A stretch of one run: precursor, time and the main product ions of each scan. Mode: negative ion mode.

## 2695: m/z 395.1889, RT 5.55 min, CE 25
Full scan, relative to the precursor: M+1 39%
m/z	I(rel)
395.192	100
116.928	15
99.925	10
174.955	10
190.928	10
89.079	7

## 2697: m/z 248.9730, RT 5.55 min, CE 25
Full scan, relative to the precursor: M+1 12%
m/z	I(rel)
248.973	100
112.985	3
154.973	1

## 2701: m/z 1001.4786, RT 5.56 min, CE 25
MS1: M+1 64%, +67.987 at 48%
m/z	I(rel)
327.233	100
865.502	78
283.243	38
301.207	6
301.244	6
229.196	5
152.995	4
537.260	3
158.168	3
168.041	3

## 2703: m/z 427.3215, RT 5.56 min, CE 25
m/z	I(rel)
427.320	100
115.920	16
99.925	12
116.928	5
301.211	4
382.175	3
81.094	2
274.057	2

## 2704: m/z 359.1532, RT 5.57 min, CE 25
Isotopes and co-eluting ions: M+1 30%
m/z	I(rel)
359.153	100
301.221	2

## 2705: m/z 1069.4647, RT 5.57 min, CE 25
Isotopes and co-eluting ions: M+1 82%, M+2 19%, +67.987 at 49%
m/z	I(rel)
865.504	100
327.233	98
283.243	24
301.213	14
112.985	11
334.948	8
641.572	8

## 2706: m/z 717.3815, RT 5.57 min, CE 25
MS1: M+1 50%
m/z	I(rel)
158.975	100
115.920	94
100.933	9
455.274	8
301.226	8
542.922	7
437.847	7
685.245	7

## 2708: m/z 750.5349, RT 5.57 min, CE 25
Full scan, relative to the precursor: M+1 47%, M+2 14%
m/z	I(rel)
750.535	100
83.392	3
301.215	1
187.628	1

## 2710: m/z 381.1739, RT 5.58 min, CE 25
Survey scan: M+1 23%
m/z	I(rel)
381.174	100
116.928	21
99.925	9
115.920	5
226.930	4
369.175	3
337.184	3
100.925	2
301.232	1
162.157	1

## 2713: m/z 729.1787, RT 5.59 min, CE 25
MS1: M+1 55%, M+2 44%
m/z	I(rel)
165.040	100
115.920	45
91.021	35
158.974	33
718.545	27
301.231	26
695.645	26
502.854	24
223.028	21
142.877	21
122.869	21
127.126	19

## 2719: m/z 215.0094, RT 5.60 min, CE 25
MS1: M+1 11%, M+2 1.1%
m/z	I(rel)
215.009	100
215.058	1
215.128	1
215.048	1
214.961	1

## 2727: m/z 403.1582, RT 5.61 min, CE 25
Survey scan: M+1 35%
m/z	I(rel)
403.160	100
99.925	51
115.920	50
116.927	50
226.744	28
301.234	25
168.053	13
224.068	12
375.439	12

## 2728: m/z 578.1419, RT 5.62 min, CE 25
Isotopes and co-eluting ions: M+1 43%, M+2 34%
m/z	I(rel)
533.144	100
578.141	38
163.361	7
337.481	7

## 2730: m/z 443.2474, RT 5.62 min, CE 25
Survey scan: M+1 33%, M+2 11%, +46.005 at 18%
m/z	I(rel)
359.153	100
427.216	65
443.248	17

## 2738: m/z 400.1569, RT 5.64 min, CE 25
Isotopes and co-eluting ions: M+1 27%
m/z	I(rel)
355.158	100
115.920	95
99.925	73
144.922	31
301.212	27
170.174	25
283.201	25
291.694	24
168.034	24
91.906	22

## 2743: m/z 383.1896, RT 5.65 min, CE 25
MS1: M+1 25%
m/z	I(rel)
383.189	100
116.928	19
99.925	8
115.919	4
301.237	2
301.200	2
371.186	2
339.200	2
100.924	1
328.783	1
349.139	1

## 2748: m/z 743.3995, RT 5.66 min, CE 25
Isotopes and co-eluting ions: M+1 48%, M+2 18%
m/z	I(rel)
158.975	100
115.920	99
301.243	16
301.203	15
526.492	8
728.844	7

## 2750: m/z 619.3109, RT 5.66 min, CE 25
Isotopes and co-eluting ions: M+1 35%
m/z	I(rel)
277.123	100
287.305	54
301.248	48
223.926	42

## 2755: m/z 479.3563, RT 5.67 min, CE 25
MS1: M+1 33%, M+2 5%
m/z	I(rel)
479.357	100
282.252	2
119.836	1
110.937	1
144.895	1
142.943	1

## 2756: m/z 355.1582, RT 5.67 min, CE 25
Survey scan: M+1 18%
m/z	I(rel)
355.158	100
116.928	25
301.220	7
115.920	5
343.158	5
99.925	4
339.057	2
168.044	2

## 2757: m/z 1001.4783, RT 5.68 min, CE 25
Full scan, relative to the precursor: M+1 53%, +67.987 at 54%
m/z	I(rel)
327.232	100
865.504	99
283.243	30
227.021	16
152.995	11
301.216	10
227.045	10
144.896	8
359.855	8
217.143	7
181.933	7
636.314	7
601.195	7

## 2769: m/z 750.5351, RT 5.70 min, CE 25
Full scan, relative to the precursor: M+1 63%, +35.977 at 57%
m/z	I(rel)
750.533	100
301.223	12
574.400	5
214.070	4
346.762	4
175.126	4
134.017	4
249.814	4
110.940	4
476.195	4

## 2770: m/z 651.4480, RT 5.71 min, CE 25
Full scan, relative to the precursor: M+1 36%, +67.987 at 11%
m/z	I(rel)
301.215	100
255.232	46
168.040	43
632.153	41
98.013	40

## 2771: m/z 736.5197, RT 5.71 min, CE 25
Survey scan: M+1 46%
m/z	I(rel)
736.519	100
205.159	6
347.788	4
110.934	3
232.116	3
394.053	3
471.205	3

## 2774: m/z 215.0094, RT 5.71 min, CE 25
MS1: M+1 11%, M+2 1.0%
m/z	I(rel)
215.009	100
215.127	1
214.961	1
215.059	1
214.970	1

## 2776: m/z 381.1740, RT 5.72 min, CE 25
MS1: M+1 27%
m/z	I(rel)
381.173	100
116.928	20
99.925	9
115.920	5
369.174	3
337.185	2
351.162	2
100.925	1
100.931	1
94.994	1

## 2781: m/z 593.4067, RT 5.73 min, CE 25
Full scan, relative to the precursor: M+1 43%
m/z	I(rel)
301.213	100
227.783	81
227.806	66
277.124	64
459.686	58
311.751	58

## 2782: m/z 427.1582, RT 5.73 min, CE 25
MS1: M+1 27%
m/z	I(rel)
115.920	100
99.925	92
427.157	63
116.928	31
255.234	18
423.130	15
409.151	15
100.932	14
382.176	12
76.957	9
98.916	8

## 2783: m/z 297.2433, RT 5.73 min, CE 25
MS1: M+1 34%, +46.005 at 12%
m/z	I(rel)
297.243	100
160.975	4

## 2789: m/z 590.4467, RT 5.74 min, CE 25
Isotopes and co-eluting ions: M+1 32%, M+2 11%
m/z	I(rel)
590.447	100
228.049	2
336.221	2
301.227	2
475.511	1
177.111	1
85.079	1

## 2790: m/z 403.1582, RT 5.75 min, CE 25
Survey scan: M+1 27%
m/z	I(rel)
403.159	100
99.925	82
115.920	53
116.928	42
253.016	14
399.128	11
100.933	8
110.931	6
211.267	6

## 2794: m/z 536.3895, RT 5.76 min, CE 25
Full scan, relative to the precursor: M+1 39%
m/z	I(rel)
536.385	100
339.327	36
140.011	31
78.958	7
196.037	4
101.023	3
75.028	3
251.193	2

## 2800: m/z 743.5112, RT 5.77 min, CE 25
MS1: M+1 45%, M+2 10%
m/z	I(rel)
279.233	100
697.449	74
301.210	54
158.974	47
115.919	30
314.948	27
123.872	24
392.738	23

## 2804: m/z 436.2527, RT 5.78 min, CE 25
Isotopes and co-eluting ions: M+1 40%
m/z	I(rel)
436.251	100
116.928	75
301.230	14
142.931	9
390.144	6
245.941	5
171.005	5

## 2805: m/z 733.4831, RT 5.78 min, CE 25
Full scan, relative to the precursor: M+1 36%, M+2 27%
m/z	I(rel)
301.224	100
337.410	87
363.340	82
126.943	82
440.721	81
255.232	80
131.908	77
668.701	77
444.310	77
457.533	74

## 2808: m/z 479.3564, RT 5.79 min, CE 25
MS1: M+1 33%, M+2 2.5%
m/z	I(rel)
479.356	100
119.835	1
119.846	1

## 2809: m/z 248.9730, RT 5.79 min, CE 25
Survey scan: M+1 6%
m/z	I(rel)
248.973	100
112.985	6

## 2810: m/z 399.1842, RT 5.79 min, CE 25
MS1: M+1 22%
m/z	I(rel)
399.184	100
115.920	12
367.196	6
227.786	3
194.924	2
363.720	1
301.233	1
301.199	1
168.041	1
87.035	1
148.918	1

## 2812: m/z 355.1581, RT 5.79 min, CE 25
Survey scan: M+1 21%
m/z	I(rel)
355.158	100
116.927	21
227.023	9
99.924	5
301.231	4
115.919	4
110.935	4
311.169	3
336.932	3
126.054	3
307.014	3
95.956	3
96.950	3

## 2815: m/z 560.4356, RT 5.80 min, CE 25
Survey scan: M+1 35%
m/z	I(rel)
560.436	100
227.228	4
227.250	4
301.218	3
288.935	3
257.981	2
204.102	2
192.231	2
317.275	2
315.818	2
110.138	2

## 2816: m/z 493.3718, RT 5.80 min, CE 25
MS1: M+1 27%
m/z	I(rel)
493.372	100
301.208	2
465.245	2
447.239	2
210.233	1
177.010	1

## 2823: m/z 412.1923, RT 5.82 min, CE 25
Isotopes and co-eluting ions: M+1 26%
m/z	I(rel)
386.213	100
116.928	43
115.920	41
412.192	20
301.228	17
99.925	15
366.186	6
368.202	6
283.266	6
105.046	4
213.859	4

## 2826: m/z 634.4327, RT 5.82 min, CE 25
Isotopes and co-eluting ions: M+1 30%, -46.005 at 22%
m/z	I(rel)
227.889	100
616.423	81
171.103	61
301.222	53
119.033	47
255.234	44
488.788	42
424.734	40
195.993	38
452.708	36
193.160	35
89.022	34

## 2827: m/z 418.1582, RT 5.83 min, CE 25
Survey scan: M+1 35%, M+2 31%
m/z	I(rel)
383.190	100
134.893	17
99.925	12
116.927	10
115.919	7
132.924	6
378.429	6
168.046	5
248.199	5
184.803	5

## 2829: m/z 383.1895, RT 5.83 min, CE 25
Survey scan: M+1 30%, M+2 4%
m/z	I(rel)
383.190	100
116.928	18
99.925	5
115.920	4
371.190	3
339.200	2
100.933	2
353.179	1

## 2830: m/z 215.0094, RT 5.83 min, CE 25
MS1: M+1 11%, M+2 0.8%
m/z	I(rel)
215.009	100
215.128	1
214.960	1

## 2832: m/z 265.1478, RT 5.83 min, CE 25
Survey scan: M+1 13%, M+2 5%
m/z	I(rel)
265.148	100
96.959	5

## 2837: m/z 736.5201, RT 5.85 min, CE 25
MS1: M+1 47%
m/z	I(rel)
736.520	100
301.208	4
289.348	2
167.090	1
168.028	1
168.043	1

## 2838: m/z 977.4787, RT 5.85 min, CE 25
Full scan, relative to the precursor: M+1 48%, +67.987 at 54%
m/z	I(rel)
841.502	100
303.233	92
327.232	59
283.242	18

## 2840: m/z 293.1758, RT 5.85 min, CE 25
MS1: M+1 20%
m/z	I(rel)
293.179	100
236.105	85
221.154	62
220.146	15
193.159	6
249.185	4
96.959	4

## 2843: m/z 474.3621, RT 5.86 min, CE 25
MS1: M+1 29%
m/z	I(rel)
474.362	100
301.221	2
392.088	1
322.102	1
244.223	1

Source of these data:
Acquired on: Thermo Q Exactive Plus Orbitrap
Study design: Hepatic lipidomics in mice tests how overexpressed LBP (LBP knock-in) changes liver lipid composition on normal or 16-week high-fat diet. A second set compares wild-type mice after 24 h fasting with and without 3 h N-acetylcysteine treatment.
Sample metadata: run type: pooled QC; method: negative mode, reversed phase C18; chromatography: Reversed phase; ACQUITY UPLC CSH C18 (100 x 2.1mm,1.7um); material: Liver
Study: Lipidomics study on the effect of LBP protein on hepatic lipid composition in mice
